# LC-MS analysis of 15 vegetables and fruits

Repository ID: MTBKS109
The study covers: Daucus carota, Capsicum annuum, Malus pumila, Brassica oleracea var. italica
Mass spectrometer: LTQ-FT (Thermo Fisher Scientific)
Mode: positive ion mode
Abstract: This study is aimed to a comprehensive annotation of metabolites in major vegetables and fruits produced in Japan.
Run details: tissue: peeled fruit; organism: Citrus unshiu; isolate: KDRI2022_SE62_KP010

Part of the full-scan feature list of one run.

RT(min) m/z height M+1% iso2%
11.26 376.806 5.0e5 - -
11.26 669.673 3.6e5 - -
11.26 714.650 3.4e5 - -
11.26 546.728 2.5e5 - -
11.26 694.680 1.8e5 - -
11.26 462.767 1.6e5 - -
11.26 526.758 1.4e5 - -
11.40 839.169 1.2e5 - -
11.46 677.021 5.7e5 - -
11.46 675.750 5.6e5 - -
11.46 673.220 5.1e5 - -
11.46 612.646 4.5e5 - -
11.46 747.087 3.9e5 - -
11.46 962.242 3.1e5 - -
11.46 843.097 3.0e5 - -
11.46 964.823 2.9e5 - -
11.46 610.565 2.8e5 - -
11.46 959.688 2.1e5 - -
11.46 615.788 2.1e5 - -
11.46 751.776 1.3e5 - -
11.46 847.064 1.3e5 - -
11.53 175.119 1.7e6 - -
11.66 399.144 4.0e5 - -
11.66 189.134 1.6e5 - -
11.66 489.156 1.6e5 - -
11.71 265.114 2.2e6 - -
11.77 475.176 4.2e5 - -
11.77 583.176 4.2e5 - -
11.91 293.145 1.0e6 - -
11.91 147.076 4.0e5 - -
12.00 562.073 1.3e5 - -
12.03 250.139 2.5e5 - -
12.12 682.274 4.9e5 - -
12.12 207.134 3.4e5 - -
12.12 617.167 2.3e5 - -
12.17 608.237 3.8e5 - -
12.17 446.186 1.8e5 - -
12.21 258.110 2.2e6 9 -
12.21 652.228 3.6e5 - -
12.26 490.176 3.5e5 - -
12.26 148.060 1.7e5 - -
12.26 220.081 1.2e5 - -
12.31 279.048 2.5e5 - -
12.31 441.099 1.8e5 - -
12.36 343.123 1.1e6 - -
12.36 411.089 4.7e5 - -
12.36 667.229 2.8e5 - -
12.43 266.123 3.5e5 - -
12.43 373.134 3.0e5 - -
12.43 390.160 2.7e5 - -
12.43 573.142 2.1e5 - -
12.43 417.160 1.9e5 - -
12.43 603.153 1.9e5 - -
12.43 753.207 1.3e5 - -
12.49 355.123 1.6e6 16 -
12.49 385.134 1.4e6 - -
12.49 234.097 9.2e5 9 -
12.49 739.250 5.1e5 - -
12.49 249.037 3.8e5 - -
12.49 547.186 3.0e5 - -
12.49 423.089 1.4e5 - -
12.49 697.239 1.3e5 - -
12.49 211.081 1.3e5 - -
12.54 709.239 9.9e5 28 -
12.54 517.176 3.9e5 25 -
12.54 193.070 3.8e5 - -
12.54 393.079 2.1e5 - -
12.54 555.130 2.0e5 - -
12.54 372.150 1.6e5 - -
12.59 679.228 1.9e6 27 9
12.59 363.068 3.5e5 - -
12.59 219.026 2.9e5 - -
12.59 319.102 1.7e5 - -
12.59 717.184 1.4e5 - -
12.63 325.112 2.1e7 14 3
12.63 649.218 3.4e6 26 7
12.63 289.091 6.2e5 - -
12.63 464.142 5.9e5 - -
12.63 487.165 5.8e5 18 -
12.63 525.121 4.6e5 - -
12.63 342.139 4.4e5 - -
12.63 204.086 3.4e5 - -
12.63 307.102 3.0e5 - -
12.63 428.176 2.3e5 - -
12.63 687.174 2.1e5 - -
12.63 302.089 2.0e5 - -
12.68 446.132 3.0e5 - -
12.68 504.192 2.9e5 - -
12.73 675.752 3.6e5 - -
12.73 964.827 2.3e5 - -
12.79 552.213 1.5e5 - -
12.79 959.672 1.3e5 - -
12.79 332.100 1.2e5 - -
12.85 319.186 3.8e6 15 -
12.85 160.097 1.7e6 5 -
12.85 191.102 1.9e5 - -
12.85 962.247 1.6e5 - -
12.85 1120.616 1.4e5 - -
12.85 847.070 1.2e5 - -
12.96 446.186 8.6e5 16 -
12.96 723.194 7.5e5 - -
12.96 702.265 5.0e5 - -
12.96 885.249 1.4e5 - -
13.00 360.149 1.3e6 12 -
13.00 543.132 7.6e5 19 -
13.00 522.201 5.1e5 - -
13.00 705.183 3.8e5 - -
13.00 476.197 3.6e5 - -
13.05 381.079 1.9e6 13 7
13.05 343.123 7.4e5 13 -
13.05 289.091 3.8e5 - -
13.05 505.173 3.3e5 25 -
13.05 684.256 2.5e5 - -
13.05 388.181 2.4e5 - -
13.05 685.240 2.3e5 33 -
13.10 649.217 2.8e6 30 8
13.10 487.165 1.3e6 20 -
13.10 667.228 6.4e5 32 -
13.10 811.270 4.1e5 - -
13.13 973.326 1.4e5 - -
13.21 458.186 1.5e7 20 4
13.21 602.229 3.2e5 - -
13.26 440.175 7.6e5 23 -
13.26 231.134 5.0e5 - -
13.26 1142.424 1.5e5 - -
13.31 620.239 1.3e6 29 7
13.31 800.302 6.3e5 29 -
13.31 782.289 2.4e5 - -
13.40 829.282 2.0e5 - -
13.46 379.134 2.1e5 - -
13.46 666.245 1.7e5 - -
13.52 264.071 2.3e6 8 -
13.52 246.061 5.2e5 - -
13.52 705.182 3.0e5 32 -
13.52 684.254 2.4e5 - -
13.52 606.187 1.6e5 - -
13.56 543.131 6.2e5 24 -
13.56 522.201 6.1e5 21 -
13.56 222.097 1.3e5 - -
13.60 864.316 1.2e5 - -
13.64 360.149 1.1e6 12 -
13.69 235.092 1.4e5 - -
13.73 702.264 5.2e5 32 -
13.73 287.123 2.0e5 - -
13.73 216.123 1.8e5 - -
13.73 145.049 1.6e5 - -
13.79 723.193 5.8e5 - -
13.79 259.165 4.2e5 - -
13.79 472.202 3.3e5 - -
13.79 218.102 1.4e5 - -
13.82 1044.380 1.9e5 - -
13.82 738.148 1.9e5 - -
13.82 883.248 1.4e5 - -
13.86 517.223 6.4e5 - -
13.90 712.197 1.7e5 - -
14.01 843.097 4.0e5 - -
14.07 287.196 1.4e7 14 -
14.07 144.102 2.6e6 - -
14.07 677.020 9.0e5 - -
14.07 675.747 7.5e5 - -
14.07 614.739 7.0e5 - -
14.07 612.647 6.3e5 - -
14.07 750.205 5.7e5 - -
14.07 748.644 4.1e5 - -
14.07 610.568 3.9e5 - -
14.07 615.790 3.7e5 - -
14.07 962.244 3.2e5 - -
14.07 674.482 3.0e5 - -
14.07 847.062 2.8e5 - -
14.07 613.690 2.6e5 - -
14.12 964.827 3.9e5 - -
14.12 751.759 1.5e5 - -
14.18 664.117 5.2e5 - -
14.18 747.093 4.5e5 - -
14.18 959.685 2.1e5 - -
14.23 337.076 1.2e6 16 -
14.23 739.248 1.1e6 - -
14.23 370.170 4.6e5 - -
14.23 268.103 3.7e5 - -
14.23 534.164 2.7e5 - -
14.23 309.094 2.7e5 - -
14.23 510.217 1.8e5 - -
14.23 393.042 1.4e5 - -
14.23 372.114 1.4e5 - -
14.28 460.202 7.8e5 16 -
14.28 650.206 4.7e5 - -
14.28 555.096 3.7e5 - -
14.44 353.170 1.7e6 17 -
14.51 490.157 2.7e5 - -
14.72 712.201 1.3e5 47 -
14.86 492.174 3.8e5 20 -
14.86 723.194 2.9e5 30 16
14.92 367.186 1.8e5 - -
14.99 381.079 1.0e6 15 8
14.99 702.264 4.2e5 28 -
15.04 360.149 1.8e6 13 3
15.04 589.068 3.6e5 22 -
15.04 931.181 1.5e5 - -
15.04 751.133 1.5e5 - -
15.09 588.061 1.4e5 - -
15.27 438.979 2.8e5 18 -
15.34 210.060 5.4e5 9 -
15.34 423.016 1.2e5 - -
15.42 230.990 4.2e5 - -
15.42 675.750 1.6e5 - -
15.42 409.018 1.5e5 - -
15.51 372.113 2.6e5 15 -
15.51 437.972 2.5e5 - -
15.51 631.006 1.9e5 27 -
15.65 843.097 1.2e5 - -
15.85 193.034 1.1e6 - -
15.85 234.060 5.6e5 8 -
16.68 381.079 2.3e5 - -
18.04 360.149 4.7e5 - -
19.71 524.196 6.6e5 22 -
19.96 204.086 1.2e5 - -
20.41 163.060 1.3e5 - -
20.55 337.076 6.3e5 9 -
20.55 536.160 5.1e5 - -
20.55 675.750 3.7e5 - -
20.55 677.021 3.6e5 - -
20.55 614.740 3.3e5 - -
20.55 750.204 2.7e5 - -
20.55 612.646 2.7e5 - -
20.55 372.113 2.6e5 - -
20.55 747.088 2.2e5 - -
20.55 962.240 2.0e5 - -
20.55 610.566 1.7e5 - -
20.55 959.683 1.5e5 - -
20.55 839.160 1.4e5 - -
20.55 615.794 1.4e5 - -
20.68 193.034 2.5e6 6 -
20.68 234.060 1.2e6 8 -
20.68 210.060 3.5e5 - -
20.68 385.060 1.8e5 - -
20.75 437.971 2.0e5 - -
20.90 374.107 6.6e5 16 -
20.90 409.018 1.4e5 - -
21.03 182.081 2.5e5 - -
21.20 524.196 5.3e5 24 6
21.44 698.212 4.8e5 27 -
21.44 534.165 2.2e5 - -
21.53 387.175 1.4e5 27 -
21.89 338.144 1.4e5 - -
21.96 360.149 1.6e5 - -
22.05 534.165 2.6e5 19 -
23.11 353.170 2.5e5 - -
23.17 534.165 2.9e5 20 -
23.69 754.259 1.8e5 35 -
23.76 337.076 1.2e5 - -
23.82 245.076 2.1e5 - -
23.86 607.207 2.1e5 25 -
23.89 739.249 2.6e6 31 10
23.89 870.342 7.0e5 37 12
23.89 756.275 5.7e5 33 9
24.07 648.233 5.6e5 27 -
24.07 474.217 2.0e5 22 -
24.14 384.222 3.8e5 20 -
24.14 868.327 1.6e5 35 -
24.28 871.289 2.5e5 - -
24.52 434.201 1.2e6 20 -
24.52 432.186 1.5e5 24 -
24.58 182.081 1.1e6 10 -
24.58 448.180 9.2e5 - -
24.58 522.217 5.4e5 20 -
24.58 524.195 5.3e5 24 -
24.58 918.307 4.4e5 42 16
24.58 223.107 1.9e5 - -
24.81 754.259 1.4e5 - -
24.87 868.329 1.4e5 - -
24.91 384.222 2.1e5 - -
24.91 367.186 1.8e5 28 -
25.01 268.104 2.0e6 9 -
25.01 474.218 1.7e5 23 -
25.28 404.227 1.2e5 - -
25.33 505.248 1.0e6 20 -
25.33 270.154 5.5e5 12 -
25.33 253.128 2.9e5 - -
25.38 298.186 1.4e5 - -
25.67 353.170 4.7e6 18 3
25.67 636.262 4.1e5 - -
25.67 284.099 4.1e5 - -
25.67 358.170 2.3e5 - -
25.67 295.102 1.3e5 - -
25.67 341.144 1.1e5 - -
25.92 270.154 1.4e5 - -
25.97 781.259 3.2e5 33 -
25.97 798.284 1.4e5 - -
26.11 284.134 1.7e5 - -
26.18 261.144 1.3e5 - -
26.31 367.186 1.1e6 20 -
26.44 796.270 2.3e5 34 -
26.48 152.107 1.2e5 - -
26.51 781.259 6.3e5 30 9
26.51 798.284 2.6e5 36 -
26.51 649.217 1.4e5 - -
26.55 385.196 1.2e5 - -
26.67 538.126 1.4e5 - -
27.18 540.142 1.9e5 - -
28.15 509.212 1.7e5 23 -
28.15 207.050 1.6e5 - -
28.29 380.148 1.2e5 20 -
29.32 592.222 4.1e5 26 -
29.32 772.336 3.8e5 40 -
29.40 460.180 2.1e6 22 4
29.40 166.086 1.3e6 11 -
29.40 207.113 5.6e5 14 -
29.40 675.749 2.4e5 - -
29.46 547.249 7.1e5 22 -
29.46 677.021 2.6e5 - -
29.46 673.221 2.4e5 - -
29.46 614.739 2.3e5 - -
29.46 750.204 1.9e5 - -
29.46 612.646 1.8e5 - -
29.46 382.170 1.6e5 - -
29.46 508.202 1.6e5 - -
29.46 747.089 1.5e5 - -
29.46 671.964 1.4e5 - -
29.46 843.096 1.2e5 - -
29.46 962.243 1.2e5 - -
29.71 312.128 2.6e5 - -
29.85 384.114 2.3e5 17 -
29.99 439.170 5.9e5 21 -
30.45 220.118 2.0e5 - -
30.76 444.170 5.5e5 19 4
30.76 870.305 1.7e5 - -
30.76 298.149 1.6e5 - -
30.94 497.212 2.2e6 27 -
31.44 511.228 5.0e5 - -
31.44 453.186 3.9e5 21 -
31.65 512.232 1.4e5 18 -
31.83 476.158 1.9e6 24 6
31.83 708.262 1.6e5 - -
32.28 229.154 1.9e5 10 -
32.38 488.176 2.1e5 24 -
32.44 231.170 1.2e5 - -
32.82 298.096 4.9e5 10 -
33.53 403.196 1.9e5 20 -
33.53 574.176 1.8e5 29 -
33.53 903.274 1.5e5 37 -
33.53 420.222 1.3e5 - -
33.93 562.158 1.1e6 30 9
33.93 554.293 1.7e5 - -
34.01 649.295 1.5e6 35 7
34.01 467.203 3.6e5 27 -
34.14 205.097 1.3e6 12 -
34.14 188.070 1.8e5 - -
34.14 231.170 1.4e5 - -
34.14 246.123 1.4e5 - -
34.21 530.213 2.1e5 - -
34.21 402.157 1.5e5 - -
34.28 620.200 6.6e5 29 -
34.45 773.213 7.1e6 37 11
34.45 265.143 9.1e5 15 -
34.45 462.233 5.2e5 24 -
34.45 427.196 3.3e5 24 -
34.45 445.206 2.5e5 22 -
34.45 889.406 2.0e5 45 -
34.51 662.222 4.2e5 26 -
34.51 326.123 2.4e5 - -
34.69 426.750 5.4e5 48 -
34.74 613.175 1.9e6 30 8
34.74 630.201 1.5e5 29 -
34.74 467.118 1.2e5 19 -
34.83 387.092 2.6e5 17 -
35.13 501.212 1.3e5 - -
35.85 605.244 1.8e5 - -
36.01 312.165 2.7e5 14 -
36.08 757.218 2.9e6 36 11
36.08 771.197 4.0e5 35 -
36.08 390.176 2.4e5 17 -
36.08 748.223 1.4e5 - -
36.24 806.264 1.4e5 - -
36.36 613.212 6.3e5 33 8
36.42 404.118 1.1e5 - -
36.47 816.482 2.3e5 47 -
36.53 787.228 4.4e6 38 12
36.73 312.165 3.4e5 - -
36.73 302.207 1.3e5 - -
36.87 641.171 2.0e5 30 -
36.92 401.180 3.7e5 25 -
36.92 265.154 1.9e5 - -
36.98 776.261 1.4e5 36 -
36.98 401.107 1.3e5 19 -
37.04 387.092 7.1e5 16 -
37.04 759.233 4.2e5 35 10
37.04 369.081 1.2e5 19 -
37.10 859.212 1.6e5 - -
37.16 595.165 3.7e6 31 -
37.33 245.186 1.2e5 - -
37.38 597.181 2.7e6 30 7
37.44 743.238 4.6e6 36 11
37.44 581.186 4.6e6 31 7
37.44 435.128 8.5e5 24 -
37.44 889.297 5.4e5 40 -
37.44 727.244 1.7e5 - -
37.49 760.265 1.3e6 37 11
37.49 273.075 1.8e5 - -
37.64 757.218 3.4e5 36 -
37.73 741.223 4.9e5 39 -
